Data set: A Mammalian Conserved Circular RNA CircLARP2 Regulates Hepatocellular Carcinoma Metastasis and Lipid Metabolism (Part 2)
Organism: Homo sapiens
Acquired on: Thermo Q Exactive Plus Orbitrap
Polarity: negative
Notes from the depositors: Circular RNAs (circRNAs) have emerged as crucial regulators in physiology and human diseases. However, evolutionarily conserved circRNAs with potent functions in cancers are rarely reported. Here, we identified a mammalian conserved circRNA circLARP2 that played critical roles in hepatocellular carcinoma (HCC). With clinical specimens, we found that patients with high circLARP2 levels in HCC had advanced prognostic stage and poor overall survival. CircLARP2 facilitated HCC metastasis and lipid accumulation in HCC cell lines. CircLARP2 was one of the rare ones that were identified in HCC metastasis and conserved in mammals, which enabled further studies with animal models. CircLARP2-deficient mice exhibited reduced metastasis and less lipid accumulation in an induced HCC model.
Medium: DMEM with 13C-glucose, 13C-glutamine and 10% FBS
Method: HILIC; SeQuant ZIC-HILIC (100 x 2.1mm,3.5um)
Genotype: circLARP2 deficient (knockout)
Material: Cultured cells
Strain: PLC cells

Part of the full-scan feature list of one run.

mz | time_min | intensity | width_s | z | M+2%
578.869 | 10.59 | 8.3e5 | 7 | 1 | 31
470.881 | 10.59 | 5.9e5 | 14 | - | -
453.926 | 10.59 | 5.5e5 | 7 | - | -
646.856 | 10.59 | 5.3e5 | 6 | - | -
266.919 | 10.59 | 5.2e5 | 16 | 1 | -
860.848 | 10.59 | 5.0e5 | 7 | 1 | -
308.916 | 10.59 | 4.9e5 | 11 | - | -
128.950 | 10.59 | 4.8e5 | 22 | - | -
284.877 | 10.59 | 4.1e5 | 12 | - | -
606.856 | 10.59 | 4.0e5 | 10 | 1 | 9
265.950 | 10.59 | 3.2e5 | 11 | - | -
170.944 | 10.59 | 3.2e5 | 14 | - | -
401.925 | 10.59 | 2.7e5 | 7 | - | -
782.832 | 10.59 | 2.7e5 | 6 | 1 | -
498.913 | 10.59 | 2.1e5 | 10 | - | -
605.888 | 10.59 | 2.0e5 | 7 | - | -
199.931 | 10.59 | 1.6e5 | 23 | - | -
263.012 | 10.59 | 1.5e5 | 7 | - | -
234.981 | 10.59 | 1.4e5 | 7 | - | -
333.938 | 10.59 | 4.5e5 | 7 | - | -
714.844 | 10.59 | 4.2e5 | 7 | 1 | -
424.928 | 10.59 | 2.8e5 | 7 | - | -
245.983 | 10.63 | 1.6e5 | 11 | - | -
869.716 | 10.65 | 2.0e5 | 4 | 1 | 103
173.962 | 10.65 | 1.7e5 | 5 | - | -
861.689 | 10.65 | 3.6e5 | 4 | 1 | -
873.730 | 10.65 | 1.9e5 | 3 | 1 | 62
867.709 | 10.65 | 1.6e5 | 4 | - | -
864.699 | 10.65 | 1.5e5 | 4 | - | -
865.702 | 10.65 | 1.4e5 | 4 | 1 | -
925.663 | 10.67 | 5.7e5 | 5 | 1 | 34
863.696 | 10.67 | 2.4e5 | 4 | - | -
993.651 | 10.67 | 2.3e5 | 5 | 1 | 40
831.660 | 10.74 | 7.2e5 | 3 | 1 | -
899.647 | 10.74 | 3.6e5 | 3 | 1 | 34
967.635 | 10.74 | 2.2e5 | 3 | 1 | 37
391.288 | 10.74 | 1.9e5 | 15 | - | -
833.667 | 10.75 | 2.6e5 | 3 | 1 | -
102.957 | 10.76 | 5.4e5 | 5 | - | -
134.047 | 10.76 | 1.6e5 | 2 | - | -
866.665 | 10.77 | 1.5e5 | 2 | 1 | -
114.990 | 10.78 | 2.3e5 | 23 | - | -
159.979 | 10.78 | 2.2e5 | 10 | - | -
114.934 | 10.79 | 1.4e5 | 18 | - | -
117.919 | 10.80 | 4.4e5 | 17 | - | -
121.029 | 10.80 | 4.0e5 | 57 | - | -
160.974 | 10.80 | 2.0e5 | 10 | - | -
132.942 | 10.82 | 3.1e5 | 7 | - | -
132.868 | 10.84 | 6.7e5 | 14 | - | -
538.868 | 10.84 | 5.4e5 | 37 | - | -
200.859 | 10.84 | 4.7e5 | 16 | - | -
284.877 | 10.84 | 4.2e5 | 16 | - | -
362.938 | 10.84 | 2.9e5 | 30 | - | -
113.926 | 10.84 | 2.3e5 | 19 | - | -
312.909 | 10.84 | 2.3e5 | 15 | - | -
188.903 | 10.84 | 1.8e5 | 30 | - | -
294.950 | 10.84 | 1.7e5 | 18 | - | -
566.900 | 10.84 | 1.7e5 | 14 | 1 | -
403.895 | 10.84 | 1.6e5 | 8 | 1 | -
606.856 | 10.86 | 4.2e5 | 35 | - | -
498.913 | 10.86 | 1.8e5 | 15 | - | -
199.931 | 10.86 | 2.1e5 | 13 | - | -
128.950 | 10.88 | 4.8e5 | 9 | - | -
324.877 | 10.88 | 1.6e5 | 12 | - | -
168.921 | 10.89 | 1.4e5 | 3 | - | -
334.906 | 10.90 | 9.1e5 | 34 | 1 | -
402.894 | 10.90 | 8.7e5 | 37 | - | -
132.868 | 10.90 | 6.2e5 | 6 | - | -
470.881 | 10.90 | 5.8e5 | 33 | - | -
266.919 | 10.90 | 5.8e5 | 38 | - | -
226.963 | 10.90 | 5.6e5 | 33 | - | -
674.843 | 10.90 | 3.1e5 | 35 | - | -
222.841 | 10.90 | 2.9e5 | 8 | - | -
430.925 | 10.90 | 2.8e5 | 27 | - | -
215.921 | 10.90 | 2.0e5 | 16 | - | -
132.923 | 10.90 | 1.9e5 | 13 | - | -
810.819 | 10.90 | 1.4e5 | 14 | - | -
779.569 | 10.98 | 2.4e5 | 3 | - | -
702.653 | 10.98 | 1.7e5 | 3 | 1 | 98
129.976 | 10.99 | 8.1e5 | 21 | - | -
778.566 | 10.99 | 3.0e5 | 3 | - | -
696.634 | 10.99 | 2.5e5 | 3 | 1 | 81
784.586 | 10.99 | 1.5e5 | 3 | 1 | 55
706.667 | 10.99 | 2.0e5 | 3 | 1 | 93
782.578 | 10.99 | 1.5e5 | 5 | - | -
710.681 | 10.99 | 1.5e5 | 3 | 1 | 61
692.620 | 11.00 | 7.4e5 | 3 | 1 | 35
794.618 | 11.00 | 1.9e5 | 3 | 1 | -
682.591 | 11.00 | 1.5e5 | 3 | 1 | 40
705.663 | 11.00 | 1.4e5 | 3 | - | -
780.571 | 11.01 | 2.1e5 | 3 | - | -
636.827 | 11.01 | 1.5e5 | 5 | - | -
102.957 | 11.01 | 8.7e5 | 5 | - | -
694.627 | 11.07 | 1.6e5 | 3 | - | -
666.605 | 11.09 | 1.7e5 | 2 | 1 | -
500.853 | 11.10 | 1.9e5 | 19 | - | -
129.976 | 11.12 | 8.5e5 | 3 | - | -
646.856 | 11.15 | 9.2e5 | 35 | - | -
132.868 | 11.15 | 6.8e5 | 10 | - | -
589.901 | 11.15 | 6.5e5 | 36 | - | -
